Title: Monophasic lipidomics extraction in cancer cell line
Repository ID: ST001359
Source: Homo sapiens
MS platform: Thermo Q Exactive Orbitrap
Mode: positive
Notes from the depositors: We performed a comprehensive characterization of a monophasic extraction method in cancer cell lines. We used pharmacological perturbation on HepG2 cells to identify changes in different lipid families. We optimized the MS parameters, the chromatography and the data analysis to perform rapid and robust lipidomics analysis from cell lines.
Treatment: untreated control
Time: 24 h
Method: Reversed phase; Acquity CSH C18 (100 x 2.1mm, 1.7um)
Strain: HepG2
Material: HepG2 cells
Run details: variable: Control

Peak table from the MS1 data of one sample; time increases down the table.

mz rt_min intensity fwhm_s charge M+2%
897.6410 8.55 9.0e5 4 - -
780.5935 8.55 9.0e5 5 - -
706.5727 8.55 8.7e5 7 1 -
864.2651 8.55 8.3e5 3 - -
904.5416 8.57 1.4e6 4 1 -
269.0994 8.57 7.0e5 30 - -
495.4406 8.57 4.0e5 4 - -
832.5842 8.59 4.2e6 6 1 -
753.5877 8.59 3.5e6 5 1 -
998.6469 8.59 2.4e6 5 - -
790.5352 8.59 2.2e6 6 1 -
617.5506 8.59 2.2e6 5 - -
704.5589 8.59 2.0e6 6 - -
877.5803 8.59 1.7e6 4 - -
627.5352 8.59 9.6e5 7 - -
750.5414 8.61 3.6e6 6 1 -
854.5267 8.62 4.1e6 5 - -
735.0940 8.62 3.7e6 5 1 -
772.5272 8.62 2.9e6 4 - -
734.0334 8.62 2.0e6 5 - -
243.0047 8.62 1.8e6 4 - -
242.0549 8.62 8.4e5 4 - -
734.0692 8.64 1.3e6 4 - -
770.6066 8.64 1.1e6 4 - -
880.5466 8.66 3.4e6 8 - -
551.5030 8.66 8.3e5 3 - -
605.5521 8.68 4.4e6 8 1 -
556.4930 8.68 1.3e6 5 - -
631.5651 8.68 1.0e6 6 - -
840.5778 8.69 6.0e6 8 1 -
772.0758 8.69 2.7e6 6 - -
800.6059 8.69 2.2e6 13 - -
865.5802 8.70 4.0e6 8 1 -
760.0140 8.70 3.9e6 5 - -
762.1382 8.70 3.8e6 9 - -
864.5699 8.70 2.9e6 6 - -
761.0238 8.73 3.1e6 6 - -
1151.8714 8.73 2.7e6 4 - -
798.5398 8.73 2.4e6 8 - -
861.7054 8.73 1.8e6 6 - -
847.6934 8.73 1.5e6 6 - -
903.5972 8.73 1.5e6 4 - -
744.6024 8.73 1.5e6 5 - -
783.6377 8.75 2.6e6 12 - -
643.5668 8.75 2.4e6 4 - -
787.4848 8.78 2.0e6 7 - -
786.0140 8.80 3.9e6 6 - -
813.6055 8.80 2.7e6 4 - -
788.1732 8.80 2.4e6 7 - -
651.5361 8.80 1.4e6 4 - -
873.7032 8.80 1.2e6 10 - -
638.6084 8.80 1.2e6 8 - -
746.5751 8.81 5.0e6 7 1 -
787.1709 8.81 4.4e6 6 3 -
601.5192 8.81 4.4e6 6 1 -
764.5190 8.81 2.9e6 6 1 -
824.5601 8.81 2.5e6 7 1 -
666.5073 8.81 2.2e6 23 - -
732.5905 8.81 1.4e6 5 1 -
631.5658 8.84 5.7e6 7 1 17
891.5934 8.84 4.1e6 8 - -
906.5638 8.84 2.2e6 11 1 -
786.3523 8.84 1.1e6 8 - -
560.5030 8.84 7.9e5 3 - -
669.6205 8.84 6.0e5 8 - -
625.6272 8.86 1.6e6 4 - -
774.2542 8.88 4.4e6 5 1 54
627.5348 8.88 4.3e6 6 1 -
855.6609 8.88 2.2e6 5 1 -
769.6316 8.88 1.6e6 4 - -
769.4849 8.88 1.3e6 5 - -
834.2147 8.88 1.3e6 4 - -
797.6209 8.88 8.5e5 4 - -
794.5931 8.90 4.7e6 4 - -
605.5516 8.90 3.7e6 7 1 -
869.6743 8.90 1.0e6 5 - -
777.5622 8.90 1.0e6 5 - -
806.5109 8.90 8.8e5 4 - -
551.5033 8.90 8.5e5 6 - -
761.6465 8.90 7.8e5 6 - -
934.6389 8.91 4.5e6 6 1 18
818.6044 8.91 3.9e6 4 1 -
888.6458 8.91 3.0e6 6 1 18
582.5090 8.91 2.1e6 13 1 -
865.5783 8.91 1.2e6 4 - -
657.5835 8.91 1.0e6 6 1 -
917.6149 8.91 7.8e5 5 - -
732.6110 8.91 5.2e5 10 - -
714.5044 8.91 4.8e5 4 - -
882.6078 8.93 3.3e6 5 1 -
828.5729 8.93 1.4e6 7 1 -
868.5423 8.93 1.0e6 5 - -
932.5723 8.93 9.0e5 6 1 -
780.5488 8.93 6.5e5 7 - -
880.5458 8.93 4.8e5 6 - -
675.4944 8.93 3.6e5 10 - -
834.5981 8.95 4.4e6 9 1 -
820.5824 8.95 3.6e6 7 1 -
755.6043 8.95 8.3e5 5 - -
860.4795 8.95 6.1e5 4 - -
643.5661 8.95 4.5e5 4 - -
847.6915 8.95 3.6e5 9 - -
719.0504 8.95 3.4e5 6 - -
762.4995 8.95 2.9e5 4 - -
564.5357 8.97 3.4e6 5 1 5
866.5912 8.97 2.4e6 9 1 16
812.6794 8.97 2.1e6 7 - -
546.5246 8.97 1.9e6 5 1 -
892.6708 8.97 1.8e6 5 1 -
920.6252 8.97 1.6e6 4 1 20
812.7175 8.97 1.1e6 9 - -
894.5610 8.97 4.8e5 4 - -
850.5690 8.97 4.4e5 6 - -
577.5195 8.99 5.0e6 9 1 11
759.6379 8.99 3.4e6 7 - -
805.6442 8.99 1.9e6 6 1 -
577.4936 8.99 1.7e6 6 1 -
819.6616 8.99 1.0e6 6 1 -
710.5911 8.99 9.8e5 5 1 -
719.6087 8.99 9.7e5 5 - -
844.5882 8.99 5.6e5 7 1 -
861.7033 8.99 5.3e5 6 - -
874.6332 8.99 4.8e5 4 - -
478.3893 8.99 4.1e5 9 - -
795.6089 9.00 1.6e6 4 - -
913.5764 9.00 1.5e6 5 1 -
848.6134 9.00 1.1e6 5 1 -
841.5760 9.00 7.5e5 15 - -
632.5266 9.00 5.1e5 4 - -
573.4885 9.00 3.2e5 7 - -
608.5254 9.02 2.2e6 14 1 -
744.6112 9.02 8.1e5 7 - -
605.5139 9.02 2.8e5 12 - -
532.4403 9.02 2.6e5 4 - -
627.5355 9.04 5.9e6 5 1 13
816.5763 9.04 3.4e6 25 1 -
855.6585 9.04 3.3e6 5 1 21
769.1159 9.04 1.1e6 6 - -
845.6744 9.04 9.9e5 7 1 -
883.6883 9.04 6.9e5 4 - -
914.6595 9.04 5.4e5 9 - -
745.0853 9.04 4.7e5 7 - -
998.2896 9.04 3.5e5 4 - -
859.6900 9.04 3.4e5 6 - -
603.5353 9.06 4.7e6 7 1 11
869.6745 9.06 1.7e6 6 1 27
960.6545 9.06 6.2e5 5 1 -
758.6110 9.06 2.6e5 13 - -
806.5684 9.07 2.2e6 6 1 -
778.5583 9.07 2.1e6 7 1 -
820.6212 9.07 2.1e6 6 1 26
831.6577 9.07 1.8e6 9 1 23
806.5104 9.07 1.2e6 6 - -
658.5409 9.07 6.8e5 7 1 -
703.5770 9.07 5.7e5 22 1 -
804.5758 9.07 5.0e5 12 - -
653.5507 9.07 4.8e5 4 - -
1012.3024 9.07 3.9e5 4 - -
881.6740 9.07 3.8e5 5 - -
580.6037 9.07 2.7e5 18 - -
778.5894 9.09 3.7e6 6 1 14
603.5093 9.09 1.6e6 7 1 -
889.6495 9.09 8.0e5 9 - -
780.5677 9.09 7.7e5 6 - -
782.5130 9.09 7.0e5 17 1 -
269.0999 9.09 6.1e5 240 - -
829.6790 9.11 4.8e6 5 1 12
803.6629 9.11 2.2e6 6 1 14
785.6531 9.11 1.2e6 7 - -
904.6728 9.11 9.0e5 5 1 -
736.5442 9.11 5.5e5 6 1 -
754.6191 9.11 5.1e5 7 - -
876.6486 9.11 4.3e5 6 1 -
777.6463 9.11 4.2e5 5 - -
716.5217 9.11 2.4e5 14 - -
707.4935 9.13 5.2e5 9 - -
910.4928 9.13 4.7e5 9 - -
906.5634 9.13 3.3e5 7 - -
722.5273 9.13 3.1e5 5 - -
805.5801 9.13 2.6e5 11 - -
796.6212 9.15 5.9e6 6 1 -
552.5357 9.15 2.7e6 5 1 -
790.5624 9.15 1.3e6 9 1 -
534.5250 9.15 1.2e6 5 1 -
835.2192 9.15 5.7e5 5 1 -
639.6382 9.15 3.7e5 5 - -
955.5625 9.15 3.6e5 3 - -
697.4785 9.15 2.6e5 9 - -
860.4797 9.15 2.5e5 5 - -
904.6048 9.15 2.5e5 7 1 -
706.5394 9.16 4.2e6 7 1 10
834.5984 9.16 3.3e6 6 1 -
657.5826 9.16 2.7e6 5 1 12
939.5944 9.16 2.1e6 5 1 -
917.6136 9.16 1.2e6 5 1 -
932.5745 9.16 7.5e5 6 1 -
641.6553 9.16 7.2e5 5 1 -
813.5572 9.16 6.5e5 9 - -
813.5407 9.16 5.8e5 9 - -
961.5781 9.16 3.7e5 4 - -
